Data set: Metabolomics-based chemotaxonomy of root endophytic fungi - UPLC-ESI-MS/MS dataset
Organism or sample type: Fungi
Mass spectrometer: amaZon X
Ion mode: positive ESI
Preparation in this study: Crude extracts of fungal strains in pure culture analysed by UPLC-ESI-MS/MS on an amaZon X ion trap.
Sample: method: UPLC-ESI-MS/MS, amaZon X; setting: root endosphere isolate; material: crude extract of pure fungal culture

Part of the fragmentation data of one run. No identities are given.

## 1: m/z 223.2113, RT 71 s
>50%:
205.0468
20-50%:
181.0842
5-20%:
195.0219 177.9284 177.1332 175.1448 166.9906 165.0835 149.0732
<5%:
204.1335 202.9373 202.0533 191.0212 183.0219 179.0473 166.0534 158.9814 153.0211 146.9591 145.1779 137.0474 108.9278

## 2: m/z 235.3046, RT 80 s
>50%:
191.1137 189.1244 159.1125
20-50%:
217.0731 207.0945 203.0568 193.0640 185.1481 175.0891 157.1134 147.1700
5-20%:
204.9924 201.1006 189.9572 179.0905 176.0992 173.1135 151.0214 144.0876 139.0342 134.9376 133.0999 131.0858 122.9270 119.0837 117.0640 107.0498 105.0211

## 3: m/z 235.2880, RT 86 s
>50%:
203.0466 191.1022 189.1043 185.0462 175.1030 159.1501 157.0851 131.0748
20-50%:
217.0498 207.1359 179.0969 176.0929 147.0999 144.0753
5-20%:
205.1024 202.0710 201.0318 193.0978 189.8446 187.0724 165.0233 161.0791 151.0196 149.1284 139.0753 133.0441 119.0783 117.0790

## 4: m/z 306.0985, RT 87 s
>50%:
288.1918
20-50%:
286.1969 190.0639
5-20%:
289.2025 287.2596 270.2211
<5%:
281.8658 276.8689 276.0223 259.1960

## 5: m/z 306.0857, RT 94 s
>50%:
288.2369
20-50%:
286.1606
5-20%:
289.1704 287.0768 270.1728 190.0866
<5%:
287.8401 273.8799 259.9700 245.0528 105.1072

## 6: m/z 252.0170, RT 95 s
>50%:
233.1075 232.0533 206.0854
20-50%:
219.0786 178.0409 164.0419 139.0840
5-20%:
233.9700 215.0492 209.0437 208.1858 207.0066 205.1183 203.9931 190.0736 187.8675 187.0596 181.0501 177.0252 175.0233 167.0715 157.9500 151.9592 141.0293 127.0343 116.1565
<5%:
236.0123 163.0781

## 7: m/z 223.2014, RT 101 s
>50%:
205.0482 203.1109 181.0376
20-50%:
165.1342 147.0559
5-20%:
220.9910 205.9593 193.2088 185.0220 183.0275 178.9644 178.0299 177.0654 174.9987 167.1369 166.0529 164.1461 163.0200 161.9907 161.0842 119.0213 111.0225
<5%:
198.7659 190.8634 182.0197 153.1469 139.0478 128.9268

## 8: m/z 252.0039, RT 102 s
>50%:
233.1041 232.0421 206.0774
20-50%:
178.0441 164.0738
5-20%:
235.9757 234.0776 219.0280 215.0537 214.0534 209.0585 206.9966 205.0087 191.1176 181.1007 175.1315 167.0908 163.8687 163.0314 160.1387 158.9750 150.0833 149.0617 142.9966 141.0956 139.0744 131.0455 116.0251

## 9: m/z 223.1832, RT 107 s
>50%:
205.0722 181.0620
20-50%:
203.0790
5-20%:
205.9480 204.0531 182.9905 177.1340 175.1219 165.0874 157.0219 153.1243 147.1222 134.9877
<5%:
202.8377 190.9906 179.0812 162.8650 111.0216

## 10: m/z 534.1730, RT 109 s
>50%:
517.0296 504.0516
20-50%:
505.0629
5-20%:
518.0204 516.0151 486.0198 474.0444 444.0707
<5%:
515.1052 514.3839 506.1423 504.7225 503.1168 492.0757 491.1489 488.9212 488.0133 486.9759 474.9966 469.9571 445.9408 445.1389 372.1416

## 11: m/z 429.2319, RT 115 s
>50%:
398.0355
20-50%:
294.9720
5-20%:
411.0213 410.0362 399.0466 367.0297 351.0136 310.1384 296.9798
<5%:
425.1906 410.6602 409.3445 400.0075 397.4413 391.4596 384.8595 384.0175 371.1039 369.0167 366.1210 340.0928 337.9865 328.1155 293.9679 275.8971 224.0197 223.0389 207.0168

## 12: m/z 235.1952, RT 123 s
>50%:
191.0963 189.1072 175.0907 159.1122 157.1124
20-50%:
217.0812 207.0706 203.0326 185.1173 179.1864 176.0853 147.0752 133.1245 119.0913
5-20%:
205.0767 193.0995 189.9050 177.0442 174.0638 161.0285 151.1342 149.1321 144.1290 141.9997 138.9730 131.0905 129.0604 117.0607

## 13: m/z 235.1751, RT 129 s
>50%:
203.0825 191.1005 189.0927 175.0978 159.0922 147.0695
20-50%:
207.0942 193.0940 185.0901 176.0499 161.0814 157.1087 144.1187 131.0977 119.0974
5-20%:
217.0626 205.0214 193.8394 189.8903 187.1552 179.0823 173.1065 164.9832 151.1083 138.9572 135.1306 123.0610 117.1071

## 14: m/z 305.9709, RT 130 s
>50%:
288.1794
20-50%:
286.1859
5-20%:
287.1851 280.7623 270.1627 190.0523
<5%:
289.2164 281.7064 276.8603 260.2085 259.1716 245.1078 232.1779 199.9983 164.1666

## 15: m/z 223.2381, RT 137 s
>50%:
205.0450
20-50%:
203.1983 181.0254
5-20%:
203.9926 199.9905 195.0248 193.0215 182.9713 179.0915 178.0526 176.9507 175.1039 165.0993 164.9333 162.9843 147.0587 135.1634 114.0218 101.0730
<5%:
205.9908 188.7719 187.2406 164.1447

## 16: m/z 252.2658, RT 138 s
>50%:
233.1191 232.1157 206.0403
20-50%:
219.0782 209.1337 206.9189 205.0594 164.0497
5-20%:
235.9643 234.1570 224.7711 223.0731 215.0664 203.9745 203.1155 191.1242 189.1128 187.9802 181.0694 178.0108 177.0305 173.0673 167.0511 161.1022 157.8361 147.1859 141.0919 135.0996

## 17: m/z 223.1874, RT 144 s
>50%:
205.0474 181.0406
20-50%:
203.1420 177.0924
5-20%:
211.8969 208.0293 203.8344 199.9282 192.9727 190.9933 183.0880 182.0396 180.1153 178.9323 178.0275 175.0276 165.0578 161.1145 157.1467 154.0531 147.0776 136.9595 136.1158 133.0215 123.0657
<5%:
205.9902 176.0219 163.9595

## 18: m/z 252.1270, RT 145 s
>50%:
233.1004 206.0229
20-50%:
232.0621 209.0822 178.0435 138.9909
5-20%:
234.0280 224.2238 223.0784 221.0741 220.0146 219.0659 206.9177 205.0810 197.1587 176.9891 176.0812 174.9806 167.0237 165.0957 163.9743 158.1252 150.0449 145.0819 141.0647 137.0306 118.1381 116.1399

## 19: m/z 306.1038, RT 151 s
>50%:
288.2033
20-50%:
286.2194 270.1633
5-20%:
289.1309 287.1628 190.1144
<5%:
281.7300 281.2936 245.1567 244.9431 174.1180 171.1901 153.1090 140.0867 108.1313

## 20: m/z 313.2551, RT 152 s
>50%:
295.1789 293.1036
20-50%:
297.1421 296.2061 285.8660 267.0054 214.1031 123.1000
5-20%:
309.2106 283.9701 277.1543 276.1674 271.3044 268.1018 266.0838 259.1270 253.0394 237.2285 229.9283 223.1780 222.0471 211.2436 188.1710 177.0845 172.0293 137.1026 114.9632 101.0425

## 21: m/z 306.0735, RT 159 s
>50%:
288.1978
20-50%:
286.2006
5-20%:
289.2090 287.1111 270.2367 245.0739 190.0891
<5%:
287.2799 283.7558 278.1888 271.1923 269.0846 257.0604 245.9713 218.1521 215.0643 199.1080 167.9817 164.0589 143.0981 127.9279 109.1021

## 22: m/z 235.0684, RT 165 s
>50%:
215.0338 191.1058 189.1046 185.1024 175.1056 159.1133
20-50%:
207.1208 203.0453 197.1287 189.9273 187.1356 157.0861 147.1018 144.1207 131.0476
5-20%:
217.0707 216.0468 205.0162 193.9197 193.0419 179.1536 176.0589 173.0988 165.1595 161.0243 148.9148 139.0346 133.1233

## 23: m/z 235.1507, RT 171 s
>50%:
203.0777 191.1071 189.0972 175.0915 159.1145
20-50%:
217.0731 215.0929 207.0411 185.1099 176.1183 157.0947 147.1484
5-20%:
216.1895 193.0103 188.0313 187.0810 179.1197 174.0661 173.1312 166.9785 161.0255 151.1190 149.0433 142.0623 137.1507 131.0590 119.0476 117.1028

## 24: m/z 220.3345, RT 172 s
>50%:
202.1150 161.1273
20-50%:
202.7722 201.1320 183.1906 177.0156 160.1007 159.0866
5-20%:
204.9276 200.0227 191.1799 178.1055 176.0084 171.9904 161.9889 158.0841 157.0840 135.1781 132.1777 113.0233 110.1320
<5%:
189.8972 186.9260 149.1451 130.9892

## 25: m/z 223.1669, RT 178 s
>50%:
205.0596 181.0844
20-50%:
204.0640 203.0333
5-20%:
206.0219 203.1996 195.0217 194.1189 193.9291 193.0110 190.8036 183.0953 178.1157 177.0671 175.1470 164.9832 158.9782 148.8357 139.0490 125.0487
<5%:
198.9280 184.1154 173.1181 156.9906 152.9283 147.0613 137.9897 137.1782

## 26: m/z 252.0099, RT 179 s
>50%:
233.0313 232.1016 206.0908
20-50%:
219.0816 209.1170 206.9502 178.0132 164.0194
5-20%:
234.0584 223.9910 223.0454 218.0995 215.1048 207.2341 205.1282 193.1258 192.1783 191.0358 189.0243 177.1467 175.9865 175.0341 171.0482 160.0379 139.0814 135.1094 133.0610 109.1253

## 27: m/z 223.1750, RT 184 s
>50%:
205.0361 181.0465
20-50%:
204.1224 203.0002 177.0455
5-20%:
203.1919 193.0268 187.1470 183.0766 178.0843 176.0818 175.0558 165.1122 163.1680 162.8983 161.8973 144.9588 133.1333
<5%:
206.0540 191.0847 166.1471 146.9590 135.0825 117.0831 112.1155 111.0577

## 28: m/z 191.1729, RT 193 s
>50%:
173.0210
5-20%:
168.0218 130.0775
<5%:
175.0219 148.9884 135.8586

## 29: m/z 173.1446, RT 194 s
>50%:
154.8958 153.0679 141.9617 130.9293
20-50%:
150.9592 149.0217 140.9522 137.9952 131.9076
5-20%:
138.1517 137.0520 129.0196

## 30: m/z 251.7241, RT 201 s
>50%:
233.1174 232.0593 206.1059
20-50%:
233.9367 209.0784 178.0299 164.0228 139.0974 116.0392
5-20%:
234.8419 231.8220 225.0460 224.0403 221.9193 215.1052 206.9440 191.1619 185.0763 182.1102 177.1007 176.0665 175.1153 173.1026 167.0815 161.0321 160.0108 157.9789 141.0330

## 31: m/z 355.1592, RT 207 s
>50%:
337.0358 277.0585 259.0915 247.0338
20-50%:
295.0524 229.0741 217.0871 205.0376 201.0944 175.0695
5-20%:
338.1071 307.0615 288.9835 278.0582 260.0446 248.0648 241.1001 231.0888 230.0760 219.0905 213.1638 203.1044 199.0639 191.0346 189.0274 177.0343 171.1053 137.0507

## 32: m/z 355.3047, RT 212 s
>50%:
337.0629 259.0271 247.0381 229.0568
20-50%:
338.1201 324.0544 295.0428 277.0027 231.0638 217.0402 174.9991
5-20%:
339.1259 336.2490 335.9987 328.0302 312.6780 296.0089 223.0686 221.1406 218.9761 209.1055 205.0779 201.0608 192.9618 191.0470 189.0571 177.0334 161.0263

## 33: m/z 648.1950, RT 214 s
>50%:
619.0204 617.9832 613.0608 602.6912 586.0538 511.0631 492.0795
20-50%:
630.8239 630.5620 629.9737 629.6024 617.6968 617.3054 616.9378 605.3948 588.9062 583.9437 572.8157 533.9118 520.1820 510.1011 494.9800 493.0776 463.8940 462.0197 441.2069 437.9865 383.0530

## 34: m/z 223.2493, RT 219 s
>50%:
205.0540 181.0834
20-50%:
203.0005
5-20%:
207.0374 204.0304 200.8967 193.1949 191.1045 185.1471 183.0481 179.0193 177.9904 177.0061 175.0699 163.9873 163.1821 162.1017 161.0992 159.1154 134.1121 118.9281 111.1453
<5%:
165.0052 149.1101 139.0527 132.9596 117.0850 109.1152

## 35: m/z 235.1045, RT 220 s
>50%:
215.0912 203.0961 191.0706 189.1379 175.0934 159.1199
20-50%:
217.0522 185.0753 176.0664 157.1124 147.1018
5-20%:
216.0550 207.1169 193.2376 193.0565 189.9722 187.0921 179.1261 173.0361 171.1244 165.0608 161.0794 151.1037 144.0793 133.0626 131.0572 119.0740 117.1194

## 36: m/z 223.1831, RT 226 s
>50%:
205.0997
20-50%:
203.1034 181.0095
5-20%:
204.0793 194.0844 187.9907 183.1211 179.0531 177.0892 175.1010 167.2092 164.9530 162.9906 161.1154 151.1782 147.0893 137.0170
<5%:
205.9274 193.0511 191.0524 181.9905 166.0216 148.9589 144.9586 138.0529 124.9594 118.9906 105.0220

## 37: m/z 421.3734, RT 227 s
>50%:
361.0670
20-50%:
211.1079
5-20%:
404.9007 403.0116 378.9686 370.3968 362.0649 357.0485 301.0629
<5%:
405.2379 404.1178 403.7112 403.2218 402.0850 401.2466 385.0660 384.1779 381.0439 375.3344 363.1134 332.0500 310.0843 293.0216 287.9279 287.0844 279.0530 245.9905 232.0260

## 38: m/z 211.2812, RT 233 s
>50%:
194.0744 193.0602 191.0338 183.0847 179.0456 167.0980 138.1620
20-50%:
193.2109 191.2171 183.2348 175.1467 165.0840 154.9929 149.1467 126.0529
5-20%:
208.9268 181.0518 173.1471 166.0072 151.0373 138.9305 127.9911 110.9908

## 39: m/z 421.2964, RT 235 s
>50%:
361.0484
20-50%:
404.1121 403.0776 402.2309 362.0125
5-20%:
416.3991 408.3701 400.0776 398.1601 390.4286 389.9904 378.9286 378.0688 375.9633 375.0901 362.1668 357.0504 355.2093 345.1156 344.0978 336.3111 335.0183 331.1085 301.1877 298.9625 287.9977 227.1329 169.1077

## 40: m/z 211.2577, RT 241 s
>50%:
191.0924 181.0779
20-50%:
193.0758 192.0302 183.1977 181.9939 155.1770
5-20%:
179.0217 175.1022 167.1460 166.9635 166.0842 165.1155 154.1782 151.0867 135.1775 133.1460 131.0219 124.0779 119.0531

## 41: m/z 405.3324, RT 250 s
>50%:
389.0915 387.1131 386.0662
20-50%:
388.2438 387.9429 385.1163 375.0746 369.0941 363.8021 358.1446 357.3087 354.8354 352.7721 345.0149 342.9799 341.1487 330.8977 315.9530 292.9587 283.1705 169.1405
5-20%:
390.0846 382.6617 379.8713 377.2646 354.1950 227.0846 163.0530

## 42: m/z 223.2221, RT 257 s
>50%:
205.0362 181.0401
20-50%:
165.1410
5-20%:
204.1632 203.1232 202.8716 193.1469 163.1762 159.1454 147.0714 139.0921 125.0504 123.1050
<5%:
200.9267 197.9906 195.0826 190.9895 187.1163 183.0838 177.9280 177.0244 175.0587 162.9274 160.1781 157.1148 134.1774 131.0844 110.0426

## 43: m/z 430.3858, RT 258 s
>50%:
413.3180 412.2088 399.0714 398.1872
20-50%:
428.2160 419.7720 414.9217 412.3609 411.1017 371.1065 326.9922 294.9570 269.2114 267.0963 238.0850 234.1372 223.0612 221.0982 219.0921 209.1923 195.1276
5-20%:
422.2658 409.2024 386.1619 369.0121 313.0840 189.0151 144.1461

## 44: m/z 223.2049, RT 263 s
>50%:
205.0141 181.0799
20-50%:
205.1881 193.1031 147.1283
5-20%:
203.9911 203.0890 187.0480 185.9291 182.9908 179.1064 177.9613 176.0551 175.2096 167.0222 164.9901 161.0615 159.1158 145.0532 120.0530 118.9563 104.0741 103.0846
<5%:
179.8338 151.0525

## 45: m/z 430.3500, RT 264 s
>50%:
428.2922 412.2653 398.9946
20-50%:
413.3287 411.0960 401.0294 400.0841 398.1801
5-20%:
422.2130 415.1155 414.0211 412.9666 410.3006 402.0916 399.7682 395.1307 371.9615 371.0426 369.0567 349.0098 327.1491 325.1020 300.0505 296.9765 296.0490 295.9016 294.9762 223.0612

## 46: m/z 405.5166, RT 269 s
>50%:
345.0164 285.1346
20-50%:
386.0442 379.7722 345.9414 319.0427
5-20%:
402.8977 389.1704 388.1495 387.2601 375.9906 373.9422 360.0530 358.0356 343.0219 326.0844 317.8344 305.2097 304.1466 286.0843 276.0529 250.0219 241.1467 232.1737 230.0842 200.0218 176.0842 163.2094

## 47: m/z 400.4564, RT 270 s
>50%:
365.1028 305.0794 245.0356
20-50%:
227.0707 215.0839 199.0676 197.1009
5-20%:
366.1103 325.1109 323.0804 306.0903 287.1210 264.0078 263.0852 257.0726 246.0081 216.0986 209.0741 201.0429 198.0901 185.0846 183.0683 181.1220 173.0602 171.1683 169.0644 159.1158 157.0201

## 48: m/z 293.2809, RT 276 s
>50%:
275.1376
5-20%:
276.1015 258.0760 234.1232
<5%:
192.0776

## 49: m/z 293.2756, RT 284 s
>50%:
275.1031
5-20%:
276.0863 258.0825 234.0874
<5%:
192.1105

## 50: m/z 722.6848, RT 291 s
>50%:
720.3940
20-50%:
704.3932 576.3391 574.3431
5-20%:
705.3642 680.2610 679.2378 660.2170 658.1780 577.3179 575.3672 414.3286 413.3570 412.3139
<5%:
720.7902 706.3625 703.4413 659.1998 635.3540 635.1032 578.3581 415.3345 396.2823

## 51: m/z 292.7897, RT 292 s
>50%:
275.1179
5-20%:
276.1567 273.1629 258.0682 234.0677
<5%:
274.1116 244.1827 232.2779 221.0502 192.1071
